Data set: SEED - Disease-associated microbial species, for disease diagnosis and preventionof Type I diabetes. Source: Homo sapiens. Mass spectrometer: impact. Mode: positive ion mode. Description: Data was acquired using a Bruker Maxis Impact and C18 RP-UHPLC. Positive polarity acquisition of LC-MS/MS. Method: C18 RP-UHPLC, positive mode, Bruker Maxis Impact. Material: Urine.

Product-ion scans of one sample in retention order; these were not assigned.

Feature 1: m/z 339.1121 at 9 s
105.0330;0.095 163.0748;0.104 250.9355;0.045 258.9625;0.077 269.9235;0.055 270.9209;0.054 290.8971;0.043 296.9131;0.055 308.9066;0.071 313.9232;0.053 337.1057;1.000

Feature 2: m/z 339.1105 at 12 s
105.0336;0.101 163.0764;0.108 179.0051;0.044 258.9646;0.191 269.9237;0.060 290.8974;0.111 296.9172;0.069 299.9091;0.076 300.9063;0.062 308.9074;0.108 313.9296;0.043 314.9287;0.058 337.1055;1.000

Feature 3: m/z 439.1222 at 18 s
80.9489;0.124 132.1019;0.427 158.9975;0.141 189.0083;0.231 191.0411;0.115 200.0462;0.155 203.0527;0.375 219.0166;0.125 223.1447;0.121 259.0791;0.375 261.0541;0.135 261.0959;1.000 437.1731;0.115 439.1270;0.381

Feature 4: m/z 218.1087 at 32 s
84.0827;0.239 95.0495;0.295 100.0748;0.219 105.0351;0.738 122.0586;0.222 160.9906;0.250 173.0134;0.252 174.9872;0.205 175.0262;0.252 178.9989;0.300 191.0237;0.233 197.0127;0.616 215.0240;1.000 218.1103;0.717

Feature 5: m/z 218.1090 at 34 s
77.0400;0.143 84.0824;0.119 95.0529;0.269 100.0755;0.240 105.0346;0.712 112.9900;0.132 160.9908;0.214 174.9834;0.136 179.0013;0.464 197.0136;0.702 198.9985;0.161 206.0589;0.167 215.0235;1.000 218.1097;0.294

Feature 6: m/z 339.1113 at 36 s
105.0330;0.108 163.0726;0.052 175.0303;0.043 181.0508;0.045 193.0410;0.054 207.0570;0.072 215.0195;0.040 251.0783;0.055 258.9650;0.063 276.9748;0.057 290.9012;0.049 308.9080;0.066 337.1054;1.000 339.1098;0.062

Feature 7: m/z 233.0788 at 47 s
84.9593;0.557 86.0963;0.240 105.0339;0.749 141.0206;0.265 153.0203;0.240 158.9273;0.278 179.0010;0.312 180.9222;0.278 189.0431;0.335 197.0107;0.409 198.9296;0.532 205.0400;0.274 215.0236;0.290 216.9421;1.000

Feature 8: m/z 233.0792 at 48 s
84.9594;0.292 86.0971;0.458 98.9738;0.356 105.0340;0.625 137.0203;0.253 141.0229;0.463 148.9917;0.311 174.9834;0.269 189.0454;0.623 197.0138;0.404 198.9315;0.670 207.0515;0.473 215.0237;1.000 216.9400;0.388

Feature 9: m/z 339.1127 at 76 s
105.0347;0.119 137.0591;0.043 163.0743;0.071 181.0529;0.049 181.0856;0.126 183.1005;0.197 215.0262;0.062 217.0753;0.094 239.0254;0.114 257.0305;0.074 258.9656;0.094 303.0111;0.180 337.1059;1.000 339.1113;0.069

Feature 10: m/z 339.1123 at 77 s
105.0349;0.080 163.0766;0.086 181.0826;0.049 183.1016;0.116 258.9637;0.069 303.0141;0.065 308.9106;0.061 337.1066;1.000 339.1133;0.048

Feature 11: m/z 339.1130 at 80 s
105.0338;0.105 163.0759;0.073 174.9858;0.052 183.1013;0.118 233.0735;0.044 258.9637;0.131 290.8976;0.049 295.9264;0.048 303.0175;0.051 308.9091;0.117 337.1057;1.000 337.1736;0.041

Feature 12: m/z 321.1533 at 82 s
84.9608;0.110 123.0481;0.060 139.0420;0.083 197.0117;0.071 215.0261;0.069 230.9333;0.060 232.9358;0.086 235.0900;0.070 248.9420;0.068 266.9539;0.079 303.1422;1.000 304.1445;0.089 319.1386;0.113 321.1539;0.314

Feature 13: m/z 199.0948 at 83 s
95.0496;0.085 105.0442;0.089 106.9920;0.077 120.9529;0.075 125.0010;0.073 127.0079;0.071 138.9616;0.179 156.9759;0.375 158.9717;0.264 174.9843;1.000 175.9756;0.074 176.9824;0.580 192.9842;0.164 194.9922;0.247

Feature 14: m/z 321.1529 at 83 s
144.0838;0.078 153.0096;0.060 197.0116;0.055 215.0229;0.076 219.0435;0.059 230.9297;0.060 248.9397;0.078 259.0801;0.055 266.9577;0.075 303.1017;0.064 303.1431;1.000 304.1437;0.143 319.1367;0.181 321.1553;0.417

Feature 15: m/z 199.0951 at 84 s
95.0479;0.084 106.9941;0.109 107.0515;0.080 125.0030;0.162 138.9626;0.187 140.9640;0.080 156.9732;0.320 158.9705;0.281 174.9830;1.000 175.9700;0.093 176.9816;0.803 179.0047;0.104 192.9926;0.149 194.9897;0.257

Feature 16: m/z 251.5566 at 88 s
98.9758;0.074 105.0348;0.077 132.0820;0.089 139.0394;0.226 162.0572;0.077 197.0126;0.097 198.9341;0.131 202.0138;0.089 215.0264;0.153 216.9415;0.197 227.0231;0.127 230.9293;0.076 234.9529;1.000 235.9529;0.160

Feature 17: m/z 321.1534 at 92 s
98.9753;0.075 139.0395;0.176 147.0475;0.096 191.0379;0.074 197.0155;0.077 203.0517;0.068 215.0211;0.102 215.0615;0.108 221.0757;0.070 239.0575;0.077 303.1419;1.000 304.1469;0.115 319.1375;0.328 321.1530;0.357

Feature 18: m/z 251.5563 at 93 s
139.0404;0.230 146.9969;0.083 174.0273;0.081 174.9884;0.082 179.0025;0.078 197.0178;0.072 198.9305;0.070 202.0181;0.076 209.0154;0.064 215.0245;0.074 216.9414;0.142 227.0233;0.079 234.9529;1.000 235.9530;0.083

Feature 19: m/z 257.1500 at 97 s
105.0328;0.110 153.0225;0.107 171.0326;0.102 197.0161;0.093 198.9316;0.194 207.0545;0.115 212.9180;0.100 216.9424;0.196 234.9521;1.000 235.9530;0.123 236.9544;0.182 248.9423;0.163 252.9633;0.352 254.9578;0.103

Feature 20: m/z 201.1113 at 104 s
106.9947;0.090 138.9646;0.085 141.0581;0.081 156.9749;0.090 158.9705;0.229 162.0565;0.103 174.9855;0.483 175.9749;0.085 176.9810;1.000 177.9818;0.073 184.9715;0.084 194.9917;0.403 198.9954;0.094 201.1128;0.106

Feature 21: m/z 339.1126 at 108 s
105.0348;0.089 137.0574;0.042 163.0772;0.118 169.0514;0.072 217.0399;0.050 235.0493;0.045 258.9624;0.085 308.9089;0.055 323.0439;0.059 337.1068;1.000 337.1992;0.040 339.1165;0.071

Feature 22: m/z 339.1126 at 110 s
105.0337;0.115 163.0811;0.055 217.0378;0.048 258.9679;0.061 290.8971;0.044 308.9142;0.060 337.1074;1.000 339.1162;0.058

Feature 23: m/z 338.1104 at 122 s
153.0554;0.213 185.0812;0.373 215.0231;0.294 217.0411;0.225 258.9630;0.359 276.9094;0.289 287.0450;0.161 294.9200;0.693 296.9166;0.238 308.9131;0.235 312.9301;0.599 314.9276;0.200 336.1870;0.149 338.1106;1.000

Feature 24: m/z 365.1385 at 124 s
125.0602;0.095 153.0556;0.111 154.0646;0.066 167.0720;0.111 185.0824;0.264 207.0543;0.139 233.0718;0.169 243.0995;0.079 251.0804;0.179 277.0976;0.214 298.0378;0.083 321.1238;0.310 337.2066;0.067 365.1387;1.000

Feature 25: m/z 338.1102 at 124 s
137.0593;0.302 185.0787;0.166 197.0165;0.172 199.0004;0.155 215.0244;0.198 217.0419;0.113 233.0824;0.113 258.9687;0.321 294.9213;0.751 312.9320;0.156 314.9277;0.118 338.1140;1.000

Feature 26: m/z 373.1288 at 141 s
105.0351;0.100 128.1068;0.050 145.1362;0.073 149.0604;1.000 150.0643;0.104 173.0720;0.050 181.0490;0.069 199.0643;0.069 201.0482;0.080 255.0179;0.050 261.0679;0.070 303.0819;0.049 354.8891;0.109 371.1968;0.062

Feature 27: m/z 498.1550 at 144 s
153.0557;0.127 185.0825;1.000 194.0571;0.061 197.0804;0.055 209.0815;0.068 251.1311;0.082 259.0736;0.071 281.1047;0.062 281.1331;0.068 283.1515;0.070 317.0852;0.096 337.1038;0.091 369.1222;0.056 403.0956;0.082

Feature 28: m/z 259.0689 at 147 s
98.9758;0.197 116.9877;0.128 153.0568;0.209 154.0637;0.105 170.0607;0.100 185.0809;0.100 198.9323;0.168 216.9435;0.140 234.9529;1.000 235.9552;0.112 236.9505;0.171 248.9481;0.127 252.9596;0.317 253.9626;0.103

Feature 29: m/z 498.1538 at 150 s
133.0506;0.073 153.0563;0.208 154.0631;0.073 170.0586;0.087 185.0826;1.000 186.0864;0.132 209.0822;0.062 223.0591;0.063 227.0939;0.083 259.0653;0.091 268.0739;0.078 301.0747;0.067 317.0864;0.114 403.0967;0.092

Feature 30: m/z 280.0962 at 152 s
92.0500;0.357 95.0614;0.051 108.0449;0.582 110.0602;0.050 122.0714;0.086 124.0878;1.000 125.0724;0.049 125.0903;0.092 153.0560;0.054 156.0128;0.482 186.0354;0.137 204.0459;0.569 205.0478;0.057 213.1154;0.184

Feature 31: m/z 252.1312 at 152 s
102.0907;0.156 107.0497;0.109 116.1069;0.183 133.0651;0.114 146.0611;0.119 174.9868;0.113 198.9308;0.191 208.0573;0.108 216.9456;0.163 234.1539;0.111 234.9545;1.000 235.9573;0.178 239.0598;0.107 252.1302;0.258

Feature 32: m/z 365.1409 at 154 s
257.0721;0.057 279.0897;0.059 305.1606;0.293 335.0534;0.104 347.1699;0.099 353.0632;0.081 363.1656;1.000 365.1402;0.307

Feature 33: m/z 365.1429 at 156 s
266.0368;0.047 305.1614;0.326 306.1698;0.055 335.0536;0.087 347.1685;0.087 353.0644;0.094 363.1657;1.000 365.1482;0.239

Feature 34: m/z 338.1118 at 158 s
146.0624;0.339 152.0635;0.219 175.1208;0.205 211.0665;0.210 217.0782;0.413 243.0584;0.482 248.0255;0.406 261.0654;0.205 266.0381;0.801 294.9180;0.444 312.9348;0.560 336.1915;0.250 336.2379;0.297 338.1143;1.000

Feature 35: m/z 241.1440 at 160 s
95.0855;0.093 98.9761;0.117 105.0333;0.107 105.0708;0.089 111.0301;0.169 126.0562;1.000 127.0599;0.114 171.0301;0.089 199.0657;0.253 215.0654;0.100 217.0781;0.292 233.0745;0.107 239.1752;0.091 241.1445;0.578

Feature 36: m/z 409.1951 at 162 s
230.1415;0.064 323.1976;0.037 325.1361;0.035 343.1441;0.035 345.1925;0.026 347.1649;0.025 361.1570;0.035 391.1985;0.597 392.2004;0.123 393.2032;0.032 407.1925;0.406 409.1938;1.000

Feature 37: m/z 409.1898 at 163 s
86.0965;0.019 98.9774;0.020 109.0282;0.021 212.1313;0.029 230.1406;0.031 268.0839;0.018 323.1956;0.025 345.1918;0.018 347.1667;0.021 391.1994;0.400 392.2021;0.079 393.2076;0.019 407.1917;0.295 409.1909;1.000

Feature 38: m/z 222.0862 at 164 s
84.9596;0.088 95.0615;0.076 96.0695;0.310 98.9770;0.246 106.0672;0.127 107.0752;0.090 109.0766;0.191 120.0812;0.078 174.9863;0.140 176.9838;0.172 179.1564;0.295 184.9728;0.073 204.1394;0.296 207.1505;1.000

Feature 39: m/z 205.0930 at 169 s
84.9594;0.183 100.9925;0.358 119.0025;0.499 126.0447;0.220 137.0131;0.227 139.0540;0.514 143.0023;0.120 145.0191;0.408 161.0675;0.544 163.0302;1.000 174.9858;0.171 181.0404;0.666 183.0816;0.248 189.0461;0.294

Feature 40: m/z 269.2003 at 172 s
70.0670;0.659 121.0651;0.217 159.0370;0.207 177.0467;0.310 191.1181;0.238 195.0575;0.376 197.0144;0.193 205.0178;0.205 209.0409;0.291 215.0264;0.241 223.0338;0.222 241.0404;0.336 267.1217;0.243 267.1607;1.000

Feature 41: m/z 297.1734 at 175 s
149.0615;0.092 179.1203;0.083 181.0509;0.082 193.0473;0.120 197.0156;0.105 215.0271;0.102 223.0303;0.116 231.0552;0.083 233.1687;0.133 237.1629;0.080 261.1645;0.182 279.1744;0.376 295.1581;0.115 297.1740;1.000

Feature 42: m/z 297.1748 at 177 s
102.0922;0.230 191.1571;0.129 193.0403;0.095 195.0347;0.112 202.1100;0.189 213.0467;0.423 216.1260;0.118 231.0569;1.000 237.1627;0.132 249.0680;0.494 261.1640;0.096 279.1732;0.310 295.1556;0.107 297.1760;0.317

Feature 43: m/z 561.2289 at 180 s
213.0465;0.133 231.0572;0.473 232.0616;0.044 249.0679;0.885 250.0710;0.077 337.1088;0.096 387.1383;1.000 388.1406;0.174 389.1463;0.057 405.1458;0.061

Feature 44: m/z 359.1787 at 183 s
181.0547;0.049 199.0667;0.270 215.0610;0.059 217.0780;0.821 218.0803;0.047 233.0726;0.097 235.0887;1.000 236.0908;0.050

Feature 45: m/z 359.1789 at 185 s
181.0556;0.072 199.0671;0.310 215.0613;0.083 217.0781;0.847 218.0825;0.062 233.0735;0.154 235.0892;1.000 236.0927;0.065 253.0978;0.044

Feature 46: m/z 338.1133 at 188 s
98.9786;0.299 167.0725;0.334 181.0525;1.000 191.0842;0.469 215.0248;0.373 215.0608;0.348 232.0745;0.357 258.9628;0.275 294.9193;0.472 318.1991;0.260 320.2032;0.231 323.1956;0.248 336.1788;0.365 338.1150;0.853

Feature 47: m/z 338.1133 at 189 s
105.0349;0.392 131.0880;0.242 181.0539;0.533 193.1384;0.223 215.0305;0.333 232.0707;0.307 258.9685;0.239 261.1053;0.225 294.9229;0.383 319.1581;0.284 319.2083;0.279 336.1590;0.296 336.1936;0.317 338.1125;1.000

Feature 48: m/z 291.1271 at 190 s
139.0518;0.204 161.0684;0.181 163.0312;0.137 179.0025;0.128 181.0430;0.133 189.0471;0.160 197.0151;0.305 207.0597;0.205 215.0264;0.511 233.0724;0.145 247.1064;0.142 251.0855;0.150 269.1190;0.203 291.1263;1.000

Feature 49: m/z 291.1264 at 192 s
109.1027;0.129 125.0621;0.155 155.1099;0.136 160.9944;0.115 179.0055;0.226 181.0503;0.247 197.0151;0.502 211.1355;0.113 215.0264;1.000 231.0895;0.113 233.0716;0.204 261.1070;0.235 289.1562;0.115 291.1261;0.689

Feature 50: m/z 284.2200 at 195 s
70.0663;1.000 98.9762;0.062 112.0882;0.314 128.9862;0.076 151.0419;0.093 153.0568;0.062 181.0527;0.567 182.0553;0.132 200.0025;0.077 219.0219;0.059 221.1025;0.056 233.0989;0.068 237.0320;0.130 265.1458;0.119

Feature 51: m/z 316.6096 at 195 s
98.9759;0.082 105.0350;0.393 110.9763;0.055 149.0620;1.000 150.0667;0.090 151.0415;0.102 159.0831;0.063 167.0729;0.127 181.0517;0.133 187.0783;0.053 229.0787;0.069 231.0990;0.047 247.0901;0.092 249.1166;0.146

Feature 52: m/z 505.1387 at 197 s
151.0406;0.028 162.0320;0.054 181.0524;0.350 182.0564;0.038 220.0392;0.037 237.0269;0.026 261.1127;0.026 265.1458;0.070 267.1599;0.064 291.0425;0.047 319.1134;0.030 337.1094;0.025 365.0917;0.054 505.1392;1.000

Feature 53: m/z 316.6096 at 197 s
98.9762;0.087 105.0351;0.418 110.9769;0.042 116.9881;0.043 149.0620;1.000 150.0655;0.113 151.0406;0.049 159.0850;0.044 167.0717;0.103 181.0525;0.137 249.1182;0.091

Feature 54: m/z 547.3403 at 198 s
89.0608;0.303 133.0872;0.311 181.0540;0.125 245.0750;0.162 263.0844;0.263 267.1619;0.668 285.1321;0.174 301.1013;0.404 305.1373;0.119 307.1558;0.320 319.1109;1.000 320.1138;0.128 337.1126;0.281 545.2720;0.256

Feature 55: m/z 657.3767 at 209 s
245.0722;0.036 263.0857;0.100 299.0886;0.034 341.1652;0.039 415.1686;0.066 453.2205;0.040 466.1859;0.049 467.1987;0.106 469.2188;0.450 470.2221;0.142 471.2335;0.343 472.2376;0.096 473.2144;0.049 657.3779;1.000

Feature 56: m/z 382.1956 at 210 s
195.1035;0.138 207.0595;0.132 211.0986;0.167 220.1382;0.151 227.0616;0.225 245.0731;0.524 248.1433;0.222 263.0855;0.509 365.2002;0.169 379.1880;0.223 379.6908;0.307 380.1892;0.263 380.2196;0.167 382.1972;1.000

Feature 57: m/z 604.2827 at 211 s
227.0635;0.085 245.0744;0.284 263.0853;0.549 264.0888;0.052 415.1717;1.000 416.1750;0.195 417.1765;0.042 433.1826;0.049

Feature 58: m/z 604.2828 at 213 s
227.0636;0.089 245.0746;0.328 263.0853;0.721 264.0884;0.067 281.0965;0.048 415.1720;1.000 416.1756;0.185 417.1768;0.042 433.1829;0.050

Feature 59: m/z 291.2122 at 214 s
98.9759;0.318 107.0514;0.682 132.0825;0.281 149.0498;0.145 152.1107;0.282 159.0004;0.208 160.0788;0.274 167.0620;0.138 170.1206;1.000 177.0099;0.165 178.0897;0.771 193.0793;0.238 207.0348;0.162 225.0476;0.163

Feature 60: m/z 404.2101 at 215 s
89.0614;0.202 105.0358;0.164 107.0511;0.347 163.0794;0.228 167.0742;0.154 236.1321;0.190 245.0773;0.223 249.1061;0.251 257.1109;0.155 268.0977;0.203 401.2066;0.214 401.6981;0.258 402.2015;0.206 404.2099;1.000

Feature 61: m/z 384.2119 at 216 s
89.0609;0.115 107.0509;0.180 133.0879;0.089 177.1145;0.057 207.0603;0.063 231.0942;0.063 233.0746;0.092 249.1055;0.129 251.0861;0.091 277.1001;0.071 381.2022;0.101 381.7049;0.242 382.2056;0.111 384.2126;1.000

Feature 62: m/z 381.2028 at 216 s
89.0620;0.159 107.0515;0.700 133.0888;0.122 158.9996;0.196 177.0113;0.211 207.0571;0.151 251.0851;0.153 268.1040;0.140 277.0983;0.125 291.0963;0.238 359.1899;0.154 379.1794;0.213 379.2170;0.315 381.2018;1.000

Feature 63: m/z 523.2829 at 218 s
89.0606;0.032 233.0732;0.034 267.1614;0.076 277.1021;0.041 283.1565;0.139 337.1103;0.056 393.2125;0.040 437.2447;0.040 498.2574;0.037 520.2733;0.534 520.7755;0.302 521.2781;0.185 521.7780;0.035 523.2832;1.000

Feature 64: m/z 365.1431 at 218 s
107.0513;0.266 167.0748;0.089 181.0511;0.108 233.0947;0.167 247.1114;0.117 265.0815;0.080 265.1473;0.096 283.0903;0.099 345.1860;0.418 346.1931;0.102 347.1976;0.139 349.2071;0.277 363.1967;1.000 365.1440;0.675

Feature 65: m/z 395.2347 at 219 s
89.0608;1.000 107.0509;0.337 124.0875;0.285 133.0879;0.773 149.0627;0.164 160.1159;0.275 177.1159;0.385 188.1096;0.240 204.0484;0.299 204.1064;0.367 206.1223;0.177 265.0811;0.161 393.1727;0.427 393.2313;0.465

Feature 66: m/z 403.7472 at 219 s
89.0611;0.645 105.0353;0.517 133.0890;0.906 163.0327;0.410 177.1166;0.419 207.0577;0.551 218.1044;0.446 233.0781;1.000 240.1177;0.548 251.0845;0.987 277.1012;0.828 285.0706;0.539 381.2053;0.613 402.2394;0.378

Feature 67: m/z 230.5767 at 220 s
77.0399;0.092 95.0508;0.102 105.0359;0.683 106.0392;0.068 119.0041;0.040 149.0628;0.214 160.9944;0.204 163.0310;0.076 179.0054;0.414 181.0421;0.043 197.0164;0.704 198.0195;0.055 215.0275;1.000 216.0301;0.097

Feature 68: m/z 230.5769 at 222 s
77.0405;0.097 95.0511;0.110 105.0360;0.717 106.0396;0.073 119.0039;0.042 149.0629;0.238 160.9946;0.208 163.0317;0.078 179.0058;0.453 180.0095;0.046 197.0167;0.714 198.0197;0.072 215.0275;1.000 216.0308;0.091

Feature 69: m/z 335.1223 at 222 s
105.0356;0.808 145.0201;0.095 149.0629;0.178 160.9949;0.113 163.0316;0.200 179.0058;0.241 181.0427;0.145 197.0167;0.410 207.0583;0.141 215.0275;0.577 225.0694;0.093 230.0754;1.000 267.0599;0.357 285.0710;0.505

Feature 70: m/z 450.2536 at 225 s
89.0618;0.079 133.0886;0.055 177.1145;0.031 218.1049;0.022 233.0764;0.038 251.0867;0.034 277.0994;0.031 301.1019;0.035 321.1268;0.020 425.2314;0.037 447.2452;0.267 447.7467;0.140 448.2465;0.089 450.2542;1.000

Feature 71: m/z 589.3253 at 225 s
89.0611;0.026 133.0898;0.045 261.1367;0.018 305.1636;0.026 349.1886;0.024 393.2151;0.030 437.2448;0.027 481.2747;0.018 564.3032;0.025 586.3167;0.422 586.8181;0.271 587.3196;0.114 587.8186;0.032 589.3246;1.000

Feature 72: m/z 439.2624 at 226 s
89.0611;0.189 133.0887;0.258 144.0809;0.081 151.0424;0.059 177.1177;0.094 231.1060;0.107 233.0837;1.000 247.0922;0.126 283.0932;0.056 285.1226;0.065 301.1021;0.259 319.1147;0.076 436.2495;0.069 437.2597;0.686

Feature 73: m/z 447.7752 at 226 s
89.0609;0.500 133.0880;1.000 144.0804;0.244 177.1177;0.362 207.0600;0.242 233.0806;0.631 247.0912;0.232 251.0864;0.355 277.1033;0.423 289.1112;0.243 301.1024;0.438 425.2268;0.233 445.2462;0.410 446.2424;0.224

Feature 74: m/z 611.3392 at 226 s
89.0616;0.024 133.0886;0.030 305.1635;0.019 349.1898;0.019 393.2164;0.021 437.2440;0.023 586.3172;0.019 608.3293;0.433 608.8307;0.248 609.3327;0.128 609.8336;0.030 611.3381;1.000

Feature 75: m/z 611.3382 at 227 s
89.0613;0.025 133.0886;0.028 261.1375;0.019 305.1645;0.023 349.1927;0.027 393.2177;0.024 437.2448;0.025 481.2719;0.019 586.3164;0.020 608.3294;0.436 608.8314;0.255 609.3328;0.130 609.8328;0.039 611.3381;1.000

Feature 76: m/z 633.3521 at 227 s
89.0610;0.037 133.0891;0.043 305.1615;0.029 321.1741;0.029 343.1732;0.033 344.1811;0.034 349.1889;0.032 393.2185;0.035 437.2456;0.031 630.3431;0.440 630.8448;0.266 631.3444;0.130 631.8472;0.045 633.3521;1.000

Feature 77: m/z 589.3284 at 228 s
89.0608;0.168 133.0881;0.220 155.0714;0.047 177.1158;0.058 251.1675;0.042 301.1031;0.055 333.1294;0.053 337.1118;0.089 365.1506;0.040 447.1053;0.080 586.3141;0.360 586.8188;0.158 587.3152;0.122 589.3243;1.000

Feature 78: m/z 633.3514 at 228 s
89.0610;0.027 133.0887;0.040 305.1641;0.021 343.1715;0.021 344.1800;0.043 349.1889;0.020 393.2162;0.022 437.2452;0.030 481.2718;0.024 630.3429;0.484 630.8456;0.300 631.3461;0.126 631.8463;0.045 633.3517;1.000

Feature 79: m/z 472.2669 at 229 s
89.0612;0.076 133.0896;0.064 177.1154;0.034 233.0799;0.065 275.0887;0.042 345.1859;0.054 347.1787;0.053 429.0921;0.046 447.1045;0.124 448.1070;0.034 469.2597;0.245 469.7595;0.131 470.2600;0.085 472.2674;1.000

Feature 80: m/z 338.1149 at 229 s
105.0349;0.173 137.0630;0.147 179.0035;0.145 197.0158;0.207 215.0283;0.320 221.0836;0.227 275.0893;0.145 293.1616;0.287 319.2116;0.156 321.2256;0.383 335.1929;0.300 336.1927;1.000 336.2301;0.201 338.1160;0.332

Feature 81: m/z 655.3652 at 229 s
89.0620;0.025 133.0882;0.031 311.0859;0.020 337.1119;0.045 338.1143;0.049 349.1894;0.021 393.2192;0.024 437.2439;0.029 481.2707;0.028 652.3568;0.338 652.8578;0.229 653.3625;0.114 653.8584;0.038 655.3656;1.000

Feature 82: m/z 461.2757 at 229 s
89.0621;0.143 133.0882;0.170 149.0626;0.193 233.0839;1.000 249.1515;0.220 251.1673;0.219 263.0866;0.141 385.0593;0.187 399.0832;0.245 417.0956;0.153 458.2570;0.154 458.2953;0.246 459.2569;0.243 459.2967;0.193

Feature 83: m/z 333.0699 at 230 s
105.0357;0.411 137.0633;0.154 149.0628;1.000 150.0670;0.183 173.0526;0.140 191.0641;0.325 197.0187;0.122 209.0746;0.550 215.0280;0.248 229.0803;0.126 251.0948;0.216 257.1335;0.232 331.2151;0.184 333.0705;0.888

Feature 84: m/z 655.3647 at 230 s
89.0608;0.023 133.0881;0.022 337.1136;0.020 338.1145;0.019 349.1899;0.016 652.3564;0.332 652.8582;0.193 653.3603;0.097 653.8599;0.033 655.3649;1.000

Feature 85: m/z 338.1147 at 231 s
149.0620;0.093 179.0045;0.121 197.0167;0.159 215.0272;0.321 258.9666;0.125 267.0582;0.087 293.1582;0.158 293.2255;0.092 318.2134;0.101 321.2239;1.000 322.2237;0.234 335.1899;0.359 336.1930;0.730 338.1172;0.223

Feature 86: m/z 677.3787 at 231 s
89.0608;0.019 133.0880;0.031 305.1623;0.018 333.0691;0.036 337.1100;0.029 365.1432;0.074 367.2174;0.028 437.2419;0.029 481.2710;0.017 674.3705;0.278 674.8715;0.178 675.3695;0.111 675.8707;0.031 677.3785;1.000

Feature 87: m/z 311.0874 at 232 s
92.0511;0.218 108.0462;0.398 127.0526;0.042 141.0564;0.040 154.0642;0.117 155.0723;0.088 156.0147;0.429 156.0801;1.000 157.0822;0.058 173.0618;0.083 218.0272;0.073 230.0843;0.045 245.1087;0.128 311.0877;0.182

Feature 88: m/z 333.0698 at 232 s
105.0358;0.309 149.0628;1.000 150.0652;0.106 173.0536;0.116 181.0539;0.108 191.0634;0.261 197.0170;0.095 209.0741;0.554 211.0808;0.090 215.0269;0.143 251.0949;0.138 257.1332;0.122 331.1582;0.117 333.0699;0.756

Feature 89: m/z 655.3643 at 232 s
89.0613;0.020 133.0881;0.031 305.1617;0.012 337.1118;0.021 338.1165;0.020 349.1904;0.016 393.2186;0.012 437.2440;0.015 481.2723;0.017 652.3556;0.272 652.8588;0.171 653.3583;0.090 653.8624;0.030 655.3646;1.000

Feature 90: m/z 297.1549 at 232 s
107.0510;0.118 131.0508;0.116 132.0594;0.141 179.0052;0.162 197.0177;0.242 199.0798;0.175 211.0796;1.000 212.0829;0.156 215.0275;0.342 225.0956;0.266 237.0964;0.135 250.9451;0.118 293.1597;0.482 295.1575;0.274

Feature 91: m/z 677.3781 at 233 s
89.0614;0.016 133.0887;0.023 333.0698;0.016 337.1113;0.017 349.1917;0.013 365.1433;0.030 393.2172;0.012 437.2444;0.014 481.2715;0.012 674.3699;0.279 674.8714;0.180 675.3724;0.095 675.8741;0.036 677.3785;1.000
